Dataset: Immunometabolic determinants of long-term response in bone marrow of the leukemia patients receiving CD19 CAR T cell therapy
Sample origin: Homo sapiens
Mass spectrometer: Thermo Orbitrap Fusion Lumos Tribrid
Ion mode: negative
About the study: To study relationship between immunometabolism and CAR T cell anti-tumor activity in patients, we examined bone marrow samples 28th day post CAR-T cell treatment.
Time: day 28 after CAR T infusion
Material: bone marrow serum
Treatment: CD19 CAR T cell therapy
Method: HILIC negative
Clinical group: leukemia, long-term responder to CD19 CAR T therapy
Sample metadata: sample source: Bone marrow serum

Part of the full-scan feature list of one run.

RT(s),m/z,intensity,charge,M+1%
102,105.016,7.6e4,-,-
103,271.963,1.1e5,-,-
104,239.165,1.1e5,-,-
104,91.055,1.2e5,-,-
104,462.096,7.4e4,-,-
104,348.024,6.9e4,-,-
104,621.109,6.8e4,-,-
105,281.176,6.3e5,1,22
105,440.114,2.2e5,-,-
105,144.050,7.4e4,-,-
106,185.118,5.2e5,-,-
106,424.044,4.7e5,1,18
106,427.987,2.9e5,1,27
106,507.224,2.7e5,-,-
106,134.061,2.0e5,-,-
106,346.027,1.8e5,-,-
106,539.031,1.6e5,-,-
106,407.169,9.5e4,-,-
106,761.582,9.4e4,-,-
106,77.514,9.1e4,-,-
106,290.997,7.6e4,-,-
106,345.171,7.3e4,-,-
106,469.997,7.2e4,-,-
106,257.984,7.1e4,-,-
106,155.061,5.6e5,-,-
106,143.071,3.9e5,-,-
106,271.094,1.5e5,-,-
106,392.054,1.1e5,-,-
106,150.056,9.1e4,-,-
108,125.036,3.6e5,-,-
108,605.407,1.5e5,1,42
109,267.160,3.2e5,1,20
110,241.087,9.7e5,1,15
110,83.025,1.8e5,-,-
110,331.061,6.5e5,-,-
110,144.051,7.9e4,-,-
111,394.056,9.4e4,-,-
111,169.041,8.8e4,-,-
112,291.160,6.4e5,1,18
112,163.040,3.9e5,1,21
112,151.051,2.6e5,-,-
112,355.159,1.3e5,-,-
112,332.064,9.2e4,-,-
112,461.124,6.9e4,-,-
112,400.249,8.5e4,-,-
113,102.010,2.7e5,-,-
113,268.997,8.5e4,-,-
113,317.099,8.2e4,-,-
114,211.072,1.5e5,-,-
114,341.233,1.3e5,-,-
114,132.045,1.0e5,-,-
114,332.001,7.8e4,-,-
114,160.937,2.9e5,-,-
114,279.160,2.2e5,-,-
114,317.176,1.5e5,-,-
115,255.160,1.3e6,-,-
115,327.254,1.1e5,-,-
115,591.391,9.5e4,-,-
115,202.958,7.0e4,-,-
115,159.103,6.3e5,-,-
115,174.934,1.6e5,-,-
115,168.057,8.9e4,-,-
116,245.114,1.8e5,-,-
116,223.098,1.0e5,-,-
116,349.202,6.9e4,-,-
116,256.164,1.8e5,-,-
116,287.223,9.0e4,-,-
116,176.072,7.1e4,-,-
117,248.960,8.4e4,-,-
117,232.003,8.0e4,-,-
117,356.172,7.6e4,-,-
117,219.077,5.4e5,-,-
117,171.056,4.2e5,-,-
117,164.035,1.2e5,-,-
117,315.218,9.0e4,-,-
117,194.906,7.5e4,-,-
118,223.134,4.5e5,1,15
118,228.981,1.4e5,-,-
119,257.078,1.7e5,-,-
119,389.091,9.2e4,-,-
119,176.035,8.1e4,-,-
119,298.015,1.0e6,1,15
119,243.160,4.6e5,-,-
119,166.015,2.2e5,-,-
119,259.191,1.1e5,-,-
120,279.099,2.4e5,-,-
120,129.066,1.3e5,-,-
120,183.066,7.9e4,-,-
120,101.061,5.5e5,-,-
120,129.063,2.5e5,-,-
120,301.148,1.2e5,-,-
121,85.066,1.2e5,-,-
122,222.992,2.2e5,-,-
122,112.023,7.5e4,-,-
123,281.101,8.4e5,1,15
123,220.081,7.7e4,-,-
123,268.974,6.9e4,-,-
123,211.059,7.0e5,1,11
124,624.390,3.2e5,1,31
124,225.065,1.0e5,-,-
124,652.420,7.4e4,-,-
124,203.973,7.2e4,-,-
124,214.033,1.6e5,-,-
124,187.014,9.6e4,-,-
124,244.164,6.8e4,-,-
124,319.231,6.7e4,-,-
125,307.104,2.9e5,-,-
125,267.085,2.4e5,-,-
125,147.030,1.1e5,-,-
126,97.029,7.3e4,-,-
126,133.051,7.0e4,-,-
127,123.902,1.5e5,-,-
127,207.051,1.1e5,-,-
127,134.047,7.9e4,-,-
127,172.040,5.5e5,-,-
127,253.135,3.6e5,-,-
127,159.056,8.3e4,-,-
127,99.045,7.7e4,-,-
127,132.868,7.4e4,-,-
128,190.051,1.4e5,-,-
128,530.302,1.3e5,-,-
128,463.307,1.1e5,-,-
128,287.984,6.8e4,-,-
129,338.270,1.1e5,-,-
129,285.888,1.1e5,-,-
129,330.179,8.9e4,-,-
131,194.906,2.7e5,-,-
131,253.069,7.0e4,-,-
132,407.281,6.6e5,-,-
132,329.176,3.9e5,-,-
132,263.950,2.2e5,-,-
132,405.265,1.6e5,-,-
132,467.302,1.2e5,-,-
132,610.374,1.2e5,-,-
132,343.249,1.1e5,-,-
132,216.854,9.6e4,-,-
132,265.947,8.3e4,-,-
132,341.143,7.1e4,-,-
132,274.025,1.2e5,-,-
132,253.108,7.3e4,-,-
132,329.153,6.8e4,-,-
134,305.126,1.2e5,-,-
134,161.914,8.8e4,-,-
134,288.019,7.5e4,-,-
134,408.284,1.8e5,-,-
134,299.186,1.3e5,-,-
134,287.003,1.2e5,-,-
134,95.952,1.0e5,-,-
134,431.211,1.0e5,-,-
135,227.973,2.5e5,-,-
135,179.038,3.1e5,-,-
135,283.999,2.3e5,-,-
135,288.013,1.7e5,-,-
135,336.255,7.5e4,-,-
136,281.139,4.5e5,1,17
136,137.892,7.7e4,-,-
137,201.957,5.8e5,-,-
137,298.120,3.1e5,-,-
137,178.815,1.2e5,-,-
137,448.084,1.0e5,-,-
137,279.142,1.0e5,-,-
137,327.254,8.6e4,-,-
137,279.962,7.2e4,-,-
138,286.000,1.2e6,-,-
138,114.934,7.2e5,-,-
138,555.350,6.6e5,-,-
138,315.146,5.4e5,1,19
138,578.347,4.4e5,1,34
138,263.940,3.5e5,-,-
138,313.165,3.0e5,-,-
138,111.045,2.6e5,-,-
138,401.088,2.2e5,-,-
138,504.310,1.5e5,-,-
138,311.296,1.3e5,-,-
138,343.213,1.3e5,-,-
138,215.002,1.2e5,-,-
138,214.058,1.2e5,-,-
138,215.129,1.1e5,-,-
138,317.114,1.1e5,-,-
138,375.180,9.2e4,-,-
138,227.092,8.9e4,-,-
138,164.080,8.5e4,-,-
138,299.075,8.4e4,-,-
138,176.817,7.9e4,-,-
138,98.949,7.5e4,-,-
138,173.082,6.9e4,-,-
138,476.278,6.7e4,-,-
138,99.926,8.0e5,-,-
138,119.976,7.4e5,-,-
138,179.038,4.3e5,-,-
138,329.233,1.8e5,-,-
138,154.037,1.5e5,-,-
138,72.993,1.5e5,-,-
138,187.098,1.4e5,-,-
138,186.114,1.3e5,-,-
138,127.040,1.1e5,-,-
138,142.020,9.9e4,-,-
138,138.971,9.9e4,-,-
138,478.294,8.8e4,-,-
138,581.241,8.2e4,-,-
